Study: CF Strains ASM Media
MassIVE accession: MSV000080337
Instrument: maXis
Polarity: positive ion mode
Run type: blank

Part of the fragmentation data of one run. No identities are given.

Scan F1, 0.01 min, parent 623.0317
MZ;rel_int
125.995;113
134.001;98
204.976;98
245.942;74
252.928;111
265.950;78
269.939;99
287.953;78
289.944;127
290.921;73
291.940;113
331.960;99
351.959;101
393.968;188
395.970;86
415.977;139
455.983;352
457.976;78
475.993;200
476.080;97
477.991;352
478.990;121
494.003;111
540.006;1000
540.101;81
541.002;170
558.018;374
623.030;930

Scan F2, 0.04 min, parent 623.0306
MZ;rel_int
123.886;83
203.863;99
266.928;132
307.952;89
308.961;88
316.940;125
329.957;88
330.017;84
354.935;97
391.974;112
393.973;162
395.971;123
413.982;94
415.968;103
416.967;97
426.873;84
433.985;77
455.986;153
475.988;172
477.985;319
540.005;1000
540.076;121
541.014;132
542.005;80
558.014;301
588.075;83
617.576;91
623.028;826

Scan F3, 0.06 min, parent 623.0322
MZ;rel_int
98.958;101
245.938;70
274.935;139
287.952;69
331.959;242
336.943;117
351.957;137
352.956;95
353.952;178
369.983;101
370.955;108
393.970;242
413.975;100
415.974;184
416.959;87
455.985;122
457.984;317
458.986;116
475.998;382
476.969;97
477.984;295
494.010;101
540.006;1000
541.010;119
558.015;346
559.016;128
602.024;126
623.029;998

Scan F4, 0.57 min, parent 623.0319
MZ;rel_int
125.990;113
185.951;89
204.972;115
247.933;157
269.937;81
311.947;84
329.958;88
331.952;103
332.947;79
351.953;273
353.961;136
354.004;91
354.939;93
373.971;111
375.028;103
391.971;149
393.973;242
413.979;203
415.973;183
455.988;173
458.979;76
475.993;354
477.989;249
496.000;93
540.008;1000
541.004;198
558.016;154
623.032;932

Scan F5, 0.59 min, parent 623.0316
MZ;rel_int
125.992;88
181.176;80
202.990;86
206.971;80
311.946;172
329.958;140
331.953;194
349.959;81
351.958;100
352.938;86
391.980;83
393.971;183
413.977;130
415.971;188
416.950;100
455.992;227
456.047;94
456.991;98
457.989;80
475.905;83
475.992;115
477.990;419
494.010;143
540.005;953
541.011;158
558.014;484
560.137;81
623.032;1000

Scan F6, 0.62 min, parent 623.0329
MZ;rel_int
141.989;99
189.016;121
228.968;101
289.936;185
290.012;156
291.939;145
331.957;96
333.950;155
336.954;113
351.957;104
353.961;174
374.893;96
393.971;110
413.977;153
415.972;243
455.995;329
456.050;99
475.999;187
477.988;341
540.007;916
541.011;142
542.011;92
558.021;300
559.017;139
590.551;102
608.942;101
621.024;107
623.031;1000

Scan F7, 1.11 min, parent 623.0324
MZ;rel_int
127.994;90
204.969;140
230.992;91
244.928;98
272.945;82
289.947;123
290.925;105
329.958;91
331.951;114
351.966;97
393.971;330
413.968;121
414.964;109
415.971;203
440.359;111
454.784;82
454.826;82
455.992;224
456.833;87
475.995;377
477.991;301
512.593;85
540.006;584
541.005;83
542.030;86
558.020;95
559.014;109
623.031;1000

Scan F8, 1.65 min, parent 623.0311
MZ;rel_int
125.988;77
204.974;97
267.935;87
274.929;164
276.820;84
286.936;96
289.000;77
302.831;109
311.947;92
331.954;112
333.954;77
351.965;123
393.968;96
413.977;222
415.973;105
419.065;85
429.778;108
455.995;197
475.989;193
477.990;286
495.987;89
540.005;1000
541.014;134
551.370;79
558.019;221
559.020;105
560.034;165
623.033;896

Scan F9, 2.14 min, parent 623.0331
MZ;rel_int
145.023;101
217.163;104
248.985;131
269.937;101
269.968;102
290.930;153
336.944;102
351.925;102
352.972;108
393.969;203
411.984;129
413.979;107
415.971;161
416.964;110
455.989;277
457.980;147
475.996;292
477.989;317
478.988;141
494.311;108
519.998;110
540.010;741
541.015;171
558.018;305
559.017;123
562.984;120
585.630;102
623.031;1000

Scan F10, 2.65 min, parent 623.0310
MZ;rel_int
175.035;105
185.962;131
226.968;138
242.860;102
291.943;220
311.947;128
331.950;103
353.977;113
392.992;125
393.985;171
395.964;112
410.861;117
413.977;153
415.975;452
455.984;240
464.192;107
475.991;412
477.991;312
478.987;105
535.540;107
540.004;734
541.006;335
541.680;103
557.497;120
558.017;366
560.013;128
599.448;117
623.033;1000

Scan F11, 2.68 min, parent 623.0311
MZ;rel_int
192.972;120
206.963;162
207.959;142
213.177;128
214.992;134
232.981;142
272.941;134
309.957;130
311.953;130
331.957;126
353.956;158
371.985;132
393.971;176
413.974;174
415.965;150
455.982;465
456.049;132
475.994;267
477.985;501
478.967;178
494.947;130
518.007;130
520.032;130
531.527;132
540.007;1000
541.006;252
558.012;397
623.031;882

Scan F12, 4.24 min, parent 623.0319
MZ;rel_int
99.995;100
168.155;108
206.966;156
208.961;108
217.905;117
246.923;127
247.933;261
267.940;110
292.920;158
329.981;103
331.949;208
332.985;120
333.949;149
352.958;102
353.963;142
393.964;134
414.978;120
415.972;308
455.985;256
475.990;212
477.991;324
478.990;198
540.006;846
540.089;146
541.023;205
558.019;186
602.014;107
623.030;1000

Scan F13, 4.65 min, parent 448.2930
MZ;rel_int
163.980;287
182.965;353
184.974;233
190.958;413
206.968;373
212.157;347
226.935;380
252.795;273
260.893;240
262.891;227
265.891;333
282.986;260
286.926;327
288.889;433
298.928;260
303.004;160
308.957;213
329.122;247
410.193;240
448.295;1000

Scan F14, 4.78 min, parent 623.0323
MZ;rel_int
127.993;114
185.066;125
207.953;117
246.917;119
250.975;108
274.833;110
274.929;112
287.950;186
288.928;159
292.938;110
306.899;106
329.953;186
353.949;210
371.993;116
393.976;280
413.979;140
415.972;193
455.984;212
475.995;174
476.999;119
477.985;328
503.266;108
520.096;112
540.005;843
558.020;203
564.838;116
580.479;174
623.030;1000

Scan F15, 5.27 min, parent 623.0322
MZ;rel_int
103.005;175
125.995;108
165.008;119
204.972;104
213.076;119
231.912;117
296.938;151
308.944;112
342.991;108
352.776;110
354.939;119
379.337;117
388.039;123
393.966;140
413.976;220
415.976;203
432.015;142
475.993;268
477.989;421
489.673;110
496.006;114
540.004;1000
557.014;108
558.018;482
558.075;116
559.018;181
588.385;114
623.032;879

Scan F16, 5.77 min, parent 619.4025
MZ;rel_int
82.042;252
251.826;195
289.941;566
290.922;232
291.945;195
292.930;177
296.972;208
322.777;222
331.018;215
331.955;345
351.961;198
393.968;276
413.984;321
416.957;218
455.988;256
475.988;276
476.990;232
477.989;304
496.001;212
498.004;229
518.008;232
520.003;235
540.003;1000
540.067;215
541.009;307
558.016;669
608.884;177
619.403;450

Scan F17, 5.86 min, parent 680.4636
MZ;rel_int
112.992;224
140.958;256
183.108;236
215.132;175
255.038;228
263.065;155
301.929;207
375.976;252
379.124;232
379.879;207
392.189;146
410.873;167
413.254;187
426.668;150
474.060;195
481.533;142
486.313;236
493.021;256
523.201;155
559.785;155
575.146;195
597.965;134
602.933;215
615.065;163
616.594;142
622.025;138
627.177;159
680.472;1000

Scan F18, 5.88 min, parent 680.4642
MZ;rel_int
135.034;99
142.948;190
166.977;169
246.892;111
307.053;193
320.862;160
383.203;102
384.262;108
434.734;138
471.009;96
477.911;114
478.311;96
503.208;175
522.865;151
526.818;169
527.995;166
567.023;114
575.022;145
581.567;169
591.426;114
608.987;142
622.026;205
647.006;114
648.848;148
661.262;172
666.630;102
677.491;126
680.462;1000

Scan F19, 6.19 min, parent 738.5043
MZ;rel_int
115.036;250
127.014;231
143.933;250
176.133;208
184.077;335
213.087;259
224.939;208
287.152;236
291.208;231
323.149;198
339.195;264
353.082;245
468.377;236
471.031;236
492.779;222
500.967;293
528.951;241
569.687;217
594.699;245
607.110;193
621.015;193
637.039;212
642.927;283
644.013;231
716.296;217
735.485;193
736.623;193
738.501;1000

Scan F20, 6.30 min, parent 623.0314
MZ;rel_int
125.988;117
204.972;124
246.935;119
276.061;132
310.994;147
329.958;124
331.957;124
351.943;145
371.894;119
371.970;109
373.983;111
393.967;245
395.975;147
399.959;121
455.985;193
475.998;252
476.105;119
477.993;276
478.046;126
479.004;132
529.110;115
540.004;787
541.011;109
543.408;139
558.009;115
558.023;160
558.033;230
623.031;1000

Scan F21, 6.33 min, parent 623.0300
MZ;rel_int
121.995;170
123.997;320
149.014;181
181.961;195
204.977;223
228.982;159
245.071;170
291.917;181
331.673;212
331.951;256
349.968;242
350.944;162
351.961;178
393.974;273
395.977;173
413.974;192
415.968;276
449.964;201
455.983;337
475.990;223
477.987;490
478.042;189
540.005;1000
540.096;167
542.000;187
542.597;178
558.014;560
623.030;891

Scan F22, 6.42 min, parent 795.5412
MZ;rel_int
117.090;87
118.099;108
233.170;101
234.176;112
289.153;140
292.221;119
311.124;105
321.229;121
337.225;121
342.171;78
352.884;124
436.044;121
441.186;140
515.058;110
544.581;105
547.280;101
585.192;89
629.261;126
642.948;121
646.582;89
657.561;137
669.127;96
691.629;89
703.753;92
708.671;80
736.984;112
793.001;80
795.543;1000

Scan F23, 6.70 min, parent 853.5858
MZ;rel_int
155.115;153
184.083;139
204.087;130
235.180;168
341.204;139
341.990;145
389.171;118
419.077;118
433.238;150
474.094;168
479.964;147
485.038;124
541.324;142
564.989;121
569.051;139
591.923;156
614.631;121
638.876;124
649.648;153
734.089;127
740.961;121
763.032;121
807.986;173
811.025;121
838.981;136
849.624;127
850.662;147
853.587;1000

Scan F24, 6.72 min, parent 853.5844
MZ;rel_int
117.091;70
175.133;100
186.144;70
197.036;86
234.169;84
314.129;72
316.239;65
349.193;93
408.303;79
410.809;109
483.061;63
496.705;121
576.501;96
591.571;84
658.576;82
687.724;110
691.164;68
699.577;79
700.329;68
710.105;77
763.164;86
794.002;95
797.266;67
810.001;65
833.202;67
845.579;95
851.642;65
853.585;1000

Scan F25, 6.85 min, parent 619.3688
MZ;rel_int
125.993;163
202.110;125
207.118;134
223.059;147
226.017;150
226.109;129
244.049;125
272.943;136
274.926;136
295.010;134
309.168;150
331.953;175
333.940;127
353.960;220
354.936;131
393.458;156
393.968;249
397.233;156
413.977;156
424.897;156
457.980;147
475.988;215
477.992;188
487.929;131
540.004;1000
541.007;131
558.010;190
602.021;136

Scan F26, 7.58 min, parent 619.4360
MZ;rel_int
125.991;175
131.961;201
165.926;172
191.963;217
227.127;172
242.282;181
247.111;207
269.919;175
270.978;172
291.937;256
312.209;249
316.958;217
323.271;168
349.963;162
353.972;194
393.973;304
395.100;204
413.978;324
439.143;175
455.994;385
477.994;379
479.347;172
540.004;1000
558.026;246
591.445;175
591.639;201
615.480;181
619.441;346

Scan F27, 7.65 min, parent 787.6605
MZ;rel_int
87.048;154
88.103;98
101.987;80
125.000;78
128.151;68
158.130;65
170.115;121
184.073;1000
185.075;73
186.079;98
233.176;68
261.167;83
326.761;68
339.286;82
352.317;83
420.300;82
421.279;92
487.077;63
517.683;75
580.954;69
605.551;138
606.561;99
618.997;63
623.381;63
628.678;82
690.653;68
699.804;69
784.426;69

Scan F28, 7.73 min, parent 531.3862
MZ;rel_int
107.085;109
133.087;130
142.955;103
164.952;78
202.102;109
254.819;109
265.175;88
274.254;76
288.869;86
307.220;120
319.863;145
336.772;61
339.353;88
343.223;84
349.204;55
353.280;132
381.015;78
392.950;86
407.019;76
418.764;92
424.069;52
443.151;59
487.331;90
510.763;59
512.161;63
531.384;1000

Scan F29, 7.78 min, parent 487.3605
MZ;rel_int
91.062;100
117.073;45
129.136;86
135.002;79
142.905;75
159.067;106
165.933;138
282.990;50
301.867;64
303.157;72
315.110;72
332.957;109
343.216;70
371.844;125
375.302;41
391.320;52
400.202;68
460.056;89
469.170;55
485.328;72
487.360;1000

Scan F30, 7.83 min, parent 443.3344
MZ;rel_int
58.066;43
184.107;122
206.014;53
221.032;87
225.879;104
238.967;58
264.266;87
269.132;107
274.201;98
279.945;51
284.272;85
287.141;87
301.315;105
341.314;94
380.720;56
408.978;77
424.090;83
435.252;104
443.331;1000
